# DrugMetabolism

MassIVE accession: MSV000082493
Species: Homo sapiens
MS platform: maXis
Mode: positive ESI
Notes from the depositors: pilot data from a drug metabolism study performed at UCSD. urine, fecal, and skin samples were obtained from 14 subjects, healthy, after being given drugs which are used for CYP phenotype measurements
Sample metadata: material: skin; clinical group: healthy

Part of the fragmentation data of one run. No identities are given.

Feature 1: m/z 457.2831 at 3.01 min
strong (>30%): 233.078 177.110 133.082 89.055
medium (5-30%): 455.261 455.221 455.193 454.285 249.136 247.057 243.147 221.139 219.134 168.105 155.098 151.096 149.099 146.094 124.077 103.084 103.070 87.038

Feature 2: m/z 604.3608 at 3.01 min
strong (>30%): 277.104 199.123 177.111 133.084 89.055
medium (5-30%): 602.360 601.326 593.338 391.167 365.138 351.182 327.202 323.146 278.113 243.153 221.137 219.120 178.115 175.094 155.099 124.078 102.063

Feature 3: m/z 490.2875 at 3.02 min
strong (>30%): 217.119 210.115 195.108 188.103 173.096 166.090 151.083 147.099 144.073 133.083 103.071 89.055
medium (5-30%): 490.282 279.116 275.091 239.143 235.154 232.126 221.137 182.101 177.111 129.066

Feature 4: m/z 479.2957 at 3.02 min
strong (>30%): 476.251 177.111 155.095 146.093 133.083 103.072 89.054
medium (5-30%): 477.246 476.754 277.107 267.153 265.175 221.134 206.133 199.128 195.121 190.120 147.096 147.041 140.092 124.076 102.064

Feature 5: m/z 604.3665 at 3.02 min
strong (>30%): 337.104 277.105 199.121 177.111 133.082 102.063 89.055
medium (5-30%): 602.316 601.327 365.198 365.136 363.174 351.208 349.196 347.180 347.149 278.111 261.109 155.095 146.094 117.090 87.038

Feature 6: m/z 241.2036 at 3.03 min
strong (>30%): 241.203
medium (5-30%): 123.113 84.076
weak (<5%): 225.150 223.131 205.126 205.082 203.128 196.099 195.129 187.108 187.061 158.049 153.092 140.141 135.112 124.115 123.073 101.094 95.084 81.064 79.049

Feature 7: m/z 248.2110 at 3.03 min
strong (>30%): 248.212
medium (5-30%): 129.049 81.064
weak (<5%): 240.113 236.099 215.014 212.156 187.110 177.082 173.062 173.016 165.116 157.125 155.165 145.093 126.045 123.113 123.073 121.061 95.082 95.045 85.059

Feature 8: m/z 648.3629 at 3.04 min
strong (>30%): 648.363 337.104 133.082
medium (5-30%): 646.378 645.886 443.168 367.208 305.138 287.177 243.150 221.136 199.128 178.110 177.110 155.097 89.054
weak (<5%): 391.208 338.112 321.168 309.191 265.163 175.096

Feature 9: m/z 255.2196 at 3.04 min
strong (>30%): 255.218 149.057
medium (5-30%): 169.089 123.111
weak (<5%): 244.129 243.057 237.139 235.105 233.113 218.109 209.156 201.078 190.130 185.061 179.067 169.117 165.101 151.111 150.063 133.101 121.026 105.028

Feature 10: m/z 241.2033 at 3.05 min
strong (>30%): 241.203
medium (5-30%): 123.114
weak (<5%): 234.099 233.112 232.101 225.148 224.031 223.129 222.150 207.133 194.101 191.057 190.057 181.122 163.073 161.094 141.142 140.146 125.053 124.118 84.076 81.065

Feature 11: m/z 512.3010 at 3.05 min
strong (>30%): 510.273 509.264 305.135 217.123 195.112 188.102 177.113 166.090 147.099 133.083 103.071 89.058
medium (5-30%): 413.224 324.147 303.122 283.167 233.140 219.097 210.109 173.094 151.081 144.073

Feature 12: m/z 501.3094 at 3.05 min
strong (>30%): 499.247 498.266 184.120 177.109 155.096 147.098 133.081 103.070 89.054
medium (5-30%): 499.206 445.252 309.193 277.107 233.083 221.138 219.126 210.108 167.107 164.101 140.083 101.057 87.040

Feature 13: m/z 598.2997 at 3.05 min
strong (>30%): 598.299 595.344 184.072
medium (5-30%): 596.342 596.278 595.269 577.327 439.199 417.188 390.187 349.147 339.120 337.116 310.178 281.176 281.106 233.083 209.081 185.075 133.047 81.065
weak (<5%): 387.188

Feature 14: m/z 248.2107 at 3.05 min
strong (>30%): 248.210
medium (5-30%): 240.105 229.116 210.160 191.103 177.120 129.052 123.114 123.078
weak (<5%): 235.080 191.163 191.057 187.150 163.111 140.140 139.051 129.017 122.100 116.063 113.017 97.095 84.074

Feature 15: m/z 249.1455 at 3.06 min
strong (>30%): 249.145
weak (<5%): 232.180 230.122 230.082 227.095 219.063 212.155 208.092 200.112 199.096 197.017 187.793 186.123 176.076 169.116 166.054 163.047 147.113 125.075 123.114 97.060 81.064

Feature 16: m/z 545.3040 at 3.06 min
strong (>30%): 545.303
medium (5-30%): 542.818 542.293 338.108 337.107 89.055
weak (<5%): 543.307 543.273 543.232 542.234 335.187 335.146 333.168 263.126 217.123 177.110 166.088 163.035 151.082 134.086 133.082 103.072

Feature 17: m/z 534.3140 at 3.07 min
strong (>30%): 309.117 295.161 283.169 261.152 232.127 217.123 195.115 177.110 173.097 166.089 151.084 147.090 133.082 103.069 89.056
medium (5-30%): 531.251 291.088 243.152 233.078 210.113 144.075 141.091

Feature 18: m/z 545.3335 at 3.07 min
strong (>30%): 337.106 221.138 199.124 177.110 155.097 147.099 133.084 103.072 89.054
medium (5-30%): 543.286 542.818 542.308 265.164 263.126 233.079 173.095 164.102 162.103 146.090 124.079 102.064 80.050

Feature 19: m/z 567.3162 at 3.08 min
strong (>30%): 567.318
medium (5-30%): 565.327 565.299 564.830
weak (<5%): 565.647 564.301 556.832 388.236 387.240 295.157 254.141 245.134 217.139 205.121 184.068 173.099 147.097 144.075 134.090 133.083 103.071 89.056

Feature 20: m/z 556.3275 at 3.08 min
strong (>30%): 554.339 553.336 553.290 217.121 195.109 177.109 166.088 147.098 133.083 103.070 89.055
medium (5-30%): 554.292 298.158 261.145 221.136 210.113 199.123 191.128 188.107 173.095 165.085 151.080

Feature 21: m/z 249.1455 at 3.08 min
strong (>30%): 249.147
medium (5-30%): 246.098 216.063 203.165 197.063 193.089 189.082 185.067 183.073 181.079 161.027 123.113 122.061 93.065
weak (<5%): 247.079 228.097 215.179 207.131 205.125 167.010 123.041 105.029

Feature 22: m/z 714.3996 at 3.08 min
strong (>30%): 714.400
medium (5-30%): 712.406 711.894 711.339 536.168 492.285 417.148 385.206 384.226 383.202 373.247 367.224 366.171 353.148 265.168 247.095 243.147 199.126 177.110 157.097 133.081 89.054

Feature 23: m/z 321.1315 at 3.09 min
strong (>30%): 321.130
medium (5-30%): 319.117
weak (<5%): 319.181 319.153 319.086 305.173 303.162 301.150 277.149 269.118 263.120 263.087 262.126 245.047 243.132 243.049 235.106 217.114 205.161 186.108 157.048 146.051

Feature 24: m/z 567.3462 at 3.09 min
strong (>30%): 565.369 565.295 565.252 564.309 177.110 155.096 140.091 133.083 103.071 89.055
medium (5-30%): 564.813 359.151 337.103 305.136 221.138 199.122 168.102 147.099 146.091 124.077 113.058 102.063

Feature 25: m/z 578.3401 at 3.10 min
strong (>30%): 575.315 365.136 349.161 337.102 210.115 177.110 173.098 151.082 133.082 103.071 89.056
medium (5-30%): 576.290 575.268 366.137 365.193 351.174 349.197 232.133 217.128 195.108 166.088 147.104

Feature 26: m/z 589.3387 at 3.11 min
strong (>30%): 586.850 221.139 177.111 155.098 133.083 103.072 89.055
medium (5-30%): 587.362 587.311 586.319 379.215 365.134 337.100 243.154 199.124 191.128 178.116 147.097 143.103 124.075 117.086 104.074

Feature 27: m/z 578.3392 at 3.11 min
strong (>30%): 575.326 365.193 365.136 337.103 173.094 133.083
medium (5-30%): 575.814 367.207 366.145 351.180 350.166 349.202 349.173 283.160 267.162 261.149 232.126 188.097 166.087 147.100 103.070 89.055

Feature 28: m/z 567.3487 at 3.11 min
strong (>30%): 565.355 565.293 564.328 177.123 133.082
medium (5-30%): 564.273 504.612 486.303 339.182 338.107 337.102 333.164 323.187 321.138 245.134 239.127 211.167 184.070 125.093 124.077 102.063 89.055

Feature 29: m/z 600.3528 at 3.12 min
strong (>30%): 598.359 597.362 133.083 89.055
medium (5-30%): 598.301 597.240 579.272 393.233 391.199 379.214 370.182 353.192 349.199 337.103 265.136 217.120 195.108 188.100 177.110 151.084 147.100 103.072

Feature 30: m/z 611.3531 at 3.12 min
strong (>30%): 609.328 609.224 608.321 365.195 228.146 221.138 199.127 177.110 155.097 133.082 103.071 89.055
medium (5-30%): 608.872 594.351 497.230 285.179 195.117 184.117 147.103 131.067 124.076 102.064

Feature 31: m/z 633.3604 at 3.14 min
strong (>30%): 633.357 177.111
medium (5-30%): 631.377 631.319 630.876 577.339 423.231 407.206 405.191 363.176 353.220 351.214 349.199 349.164 337.194 323.182 321.124 243.150 221.141 212.119 133.087 89.054

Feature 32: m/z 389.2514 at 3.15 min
strong (>30%): 389.253
medium (5-30%): 387.177
weak (<5%): 387.264 387.233 369.209 356.189 351.206 351.146 337.109 333.166 319.131 311.222 309.167 306.157 289.230 279.110 220.029 155.105 145.101 142.997 135.077 125.068

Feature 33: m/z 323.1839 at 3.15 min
strong (>30%): 323.184
medium (5-30%): 321.165 305.163 123.039
weak (<5%): 299.059 290.194 289.179 289.104 287.175 249.151 249.110 245.114 233.117 216.128 209.117 187.107 181.081 169.087 149.058 123.075 111.077 95.077

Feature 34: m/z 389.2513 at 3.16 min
strong (>30%): 389.252
weak (<5%): 387.277 387.235 387.182 375.238 357.134 269.098 245.137 243.110 239.095 211.096 209.145 209.117 207.099 203.103 177.071 169.083 161.091 153.088 151.071 143.099 125.089

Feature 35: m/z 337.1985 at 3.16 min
strong (>30%): 337.198
medium (5-30%): 335.184
weak (<5%): 335.234 322.116 319.190 319.155 318.152 310.178 307.166 300.039 295.188 231.104 221.080 213.039 207.101 179.109 165.089 159.110 149.054 127.072 107.079 97.060

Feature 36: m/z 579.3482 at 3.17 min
strong (>30%): 579.352 577.331 133.083
medium (5-30%): 577.251 545.283 521.297 367.204 366.139 365.141 351.215 338.113 337.110 335.185 331.152 267.152 262.112 221.143 184.068 177.109 113.063 102.062 89.055

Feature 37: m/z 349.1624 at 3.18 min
strong (>30%): 349.162
medium (5-30%): 347.184
weak (<5%): 341.174 337.109 334.221 331.186 317.035 315.206 292.193 275.165 267.054 257.196 251.104 243.015 235.092 217.051 215.138 211.133 179.111 152.101 121.101 113.053

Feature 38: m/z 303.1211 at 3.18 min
strong (>30%): 303.121
medium (5-30%): 301.187 287.209 287.047 284.198 284.133 283.021 269.193 265.181 261.105 259.020 258.084 256.113 245.157 243.129 242.117 207.133 196.086 193.842 173.051 163.051 137.056

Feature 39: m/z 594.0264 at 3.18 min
strong (>30%): 592.314 591.315 337.108 191.070 184.071 166.085 133.082 89.056
medium (5-30%): 417.161 415.238 379.211 365.219 365.139 337.202 331.172 235.092 188.102 177.109 167.062 151.071 117.086 87.040

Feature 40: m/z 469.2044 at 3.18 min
strong (>30%): 469.207 467.259
medium (5-30%): 466.278 460.766 449.218 415.244 404.221 351.174 316.163 306.134 302.141 265.142 263.129 261.110 209.116 199.086 177.108 155.111 153.090 133.079 125.092 89.057

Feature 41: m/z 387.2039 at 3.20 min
strong (>30%): 387.204
medium (5-30%): 385.248 385.201 385.183 368.209 367.242 359.148 355.120 354.194 323.085 282.100 281.176 203.095 191.030 183.107 181.047 165.123 131.084 125.094 125.057 123.114 123.081

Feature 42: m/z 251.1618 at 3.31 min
strong (>30%): 251.163
medium (5-30%): 244.121 235.169 173.100
weak (<5%): 235.118 232.175 232.071 225.079 223.062 219.116 214.939 213.034 196.083 193.158 189.065 187.113 183.047 173.127 165.114 145.022 109.100 93.070

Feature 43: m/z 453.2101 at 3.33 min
strong (>30%): 453.209 451.265
medium (5-30%): 450.247 433.259 393.224 335.181 251.159 209.076 183.101 109.060
weak (<5%): 394.228 377.194 309.166 269.144 261.121 251.126 249.145 227.131 209.129 203.110 181.082 127.076

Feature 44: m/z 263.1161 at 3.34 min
strong (>30%): 263.117 261.109
medium (5-30%): 214.113 195.084 188.066 165.054 139.033 105.025
weak (<5%): 255.093 251.848 237.120 223.088 219.187 219.132 219.110 217.170 182.058 172.993 163.109 145.049 135.116 127.105

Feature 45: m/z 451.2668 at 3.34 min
strong (>30%): 451.267 449.251
medium (5-30%): 449.220 448.301 433.253 393.224 335.185
weak (<5%): 435.317 434.265 431.227 395.243 377.194 375.212 333.171 265.159 261.118 251.125 249.142 209.115 167.107 149.093 125.092

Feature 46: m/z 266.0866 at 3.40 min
strong (>30%): 253.011 247.164 191.106 163.073 155.101 127.108 109.060 105.033 99.079
medium (5-30%): 264.114 249.145 242.093 240.077 235.002 221.152 220.069 193.126 182.121 171.073 149.097 141.973 127.077

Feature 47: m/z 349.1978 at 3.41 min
strong (>30%): 349.199
medium (5-30%): 347.187 347.146 173.118
weak (<5%): 347.117 333.202 332.260 331.195 295.228 293.209 282.098 258.100 233.115 229.119 195.133 189.112 174.133 174.111 171.104 151.108 133.060 119.090

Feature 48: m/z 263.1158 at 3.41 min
strong (>30%): 261.109
medium (5-30%): 263.115
weak (<5%): 105.030

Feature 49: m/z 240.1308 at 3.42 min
strong (>30%): 163.073
medium (5-30%): 164.077 117.088 105.030

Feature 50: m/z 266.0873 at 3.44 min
strong (>30%): 253.014 163.075 105.028
medium (5-30%): 264.108 252.007 249.151 229.119 226.056 213.987 207.050 207.022 205.067 200.989 197.109 194.974 191.171 189.087 182.977 155.103 151.120 99.075 81.029

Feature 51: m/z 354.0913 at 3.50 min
strong (>30%): 354.092
medium (5-30%): 352.221 351.204 235.133 185.001 169.085 133.098 125.091 95.081
weak (<5%): 352.183 303.201 263.073 236.134 221.142 207.065 175.107 174.061 167.071 163.072 135.071 99.044 85.022

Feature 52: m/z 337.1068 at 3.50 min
strong (>30%): 337.105
medium (5-30%): 335.185
weak (<5%): 335.220 326.110 319.153 308.198 303.202 301.169 283.154 247.088 233.175 233.073 215.021 211.094 195.124 155.108 147.118 145.100 143.106 129.066 125.095 107.083

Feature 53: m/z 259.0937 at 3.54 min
strong (>30%): 259.094
weak (<5%): 137.057

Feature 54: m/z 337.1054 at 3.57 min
strong (>30%): 337.104
medium (5-30%): 335.223
weak (<5%): 335.186 311.058 309.135 292.119 275.213 274.223 268.130 263.148 247.079 237.154 223.140 203.185 179.103 167.055 153.089 142.090 123.079 109.098 107.052 105.031

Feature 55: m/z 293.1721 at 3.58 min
strong (>30%): 293.174 123.038
medium (5-30%): 291.194 275.202 274.211 262.997 236.138 235.130 234.163 217.121 195.104 193.051 187.110 183.101 163.109 161.138 161.122 135.113 133.101 133.089 111.077 93.051

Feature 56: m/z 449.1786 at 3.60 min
strong (>30%): 449.178
medium (5-30%): 447.242 429.246 259.153 245.132 241.145 133.062
weak (<5%): 446.264 351.208 335.178 309.163 307.152 291.161 271.206 227.126 203.127 193.122 185.100 183.122 171.099 147.107 121.100

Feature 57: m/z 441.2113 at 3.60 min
strong (>30%): 439.259 439.225 312.124 217.139 201.126
medium (5-30%): 425.257 424.238 408.179 343.173 283.156 280.160 265.143 264.163 246.148 233.078 227.124 211.091 210.120 207.137 165.126 137.093 119.079

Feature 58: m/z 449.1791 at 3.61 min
strong (>30%): 449.178
medium (5-30%): 447.236 429.253 333.096
weak (<5%): 431.254 430.256 412.244 411.235 351.221 334.100 333.208 267.157 259.155 250.152 249.147 247.128 245.134 241.141 233.078 227.128 203.127 133.063

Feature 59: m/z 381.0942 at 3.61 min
strong (>30%): 381.095 379.208
medium (5-30%): 379.246 233.076 139.109 93.068
weak (<5%): 363.252 345.253 333.201 253.181 251.127 247.204 234.074 195.117 191.103 191.066 183.102 173.136 163.116 155.110 135.116 133.097

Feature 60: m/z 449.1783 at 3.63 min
strong (>30%): 449.179
medium (5-30%): 447.234
weak (<5%): 429.247 412.245 411.241 387.258 334.100 333.095 259.157 251.125 249.110 245.139 241.145 233.119 227.129 205.083 203.125 193.116 167.106 163.073 139.109 133.059

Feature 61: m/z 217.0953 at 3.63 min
strong (>30%): 217.095
medium (5-30%): 215.086 207.113 193.071 191.034 187.112 185.091 177.086 176.211 175.083 169.067 158.056 149.010 105.031
weak (<5%): 201.078 198.165 164.077 142.077 135.078 109.097

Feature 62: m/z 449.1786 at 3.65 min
strong (>30%): 449.178 149.057
medium (5-30%): 447.236 229.067 193.084 149.022 89.055
weak (<5%): 446.317 446.255 433.228 351.216 341.101 333.094 331.159 269.190 237.075 205.128 194.087 167.032 161.094 150.063 150.025

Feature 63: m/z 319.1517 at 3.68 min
strong (>30%): 319.152
weak (<5%): 317.144 310.177 293.105 279.148 271.122 258.094 240.113 236.092 235.151 223.090 211.151 209.120 197.115 187.105 183.108 151.040 133.082 125.093 99.042 95.046 89.055
